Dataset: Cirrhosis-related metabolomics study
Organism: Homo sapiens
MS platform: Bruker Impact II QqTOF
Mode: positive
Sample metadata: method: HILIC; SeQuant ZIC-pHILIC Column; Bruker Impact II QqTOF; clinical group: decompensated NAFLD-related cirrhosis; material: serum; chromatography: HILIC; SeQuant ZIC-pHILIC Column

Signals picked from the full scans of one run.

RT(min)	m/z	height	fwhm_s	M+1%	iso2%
4.20	948.661	8.8e2	27	91	-
4.20	750.531	8.8e2	29	-	-
4.20	869.103	8.5e2	21	-	-
4.20	862.210	8.4e2	47	-	-
4.20	963.686	8.3e2	27	-	-
4.20	945.417	8.1e2	23	-	-
4.20	934.413	7.8e2	24	-	-
4.20	794.364	7.6e2	24	-	-
4.20	835.842	7.5e2	24	-	-
4.25	756.938	1.7e3	103	-	-
4.25	716.509	1.5e3	132	-	-
4.25	760.541	1.4e3	41	-	-
4.25	713.509	1.4e3	129	-	-
4.25	771.153	1.4e3	56	-	-
4.25	832.588	1.3e3	132	-	-
4.25	800.768	1.3e3	141	-	-
4.25	783.356	1.3e3	71	-	-
4.25	829.789	1.2e3	115	-	-
4.25	821.179	1.2e3	56	-	-
4.25	774.949	1.2e3	82	-	-
4.25	777.753	1.2e3	117	-	-
4.25	675.482	1.2e3	95	-	-
4.25	757.533	1.1e3	38	-	-
4.25	883.618	1.1e3	32	-	-
4.25	785.556	1.1e3	64	-	-
4.25	803.969	1.1e3	64	-	-
4.25	838.589	1.1e3	50	-	-
4.25	713.116	1.1e3	33	-	-
4.25	827.584	1.0e3	12	-	-
4.25	919.656	1.0e3	26	-	-
4.25	803.375	9.9e2	32	-	-
4.25	856.207	8.7e2	44	-	-
4.25	897.889	8.5e2	18	-	-
4.25	797.372	8.2e2	32	-	-
4.25	817.778	8.0e2	27	-	-
4.25	770.949	7.6e2	18	-	-
4.25	908.890	7.4e2	35	-	-
4.30	237.138	2.4e3	20	-	-
4.30	800.569	1.9e3	67	-	-
4.30	243.139	1.6e3	18	-	-
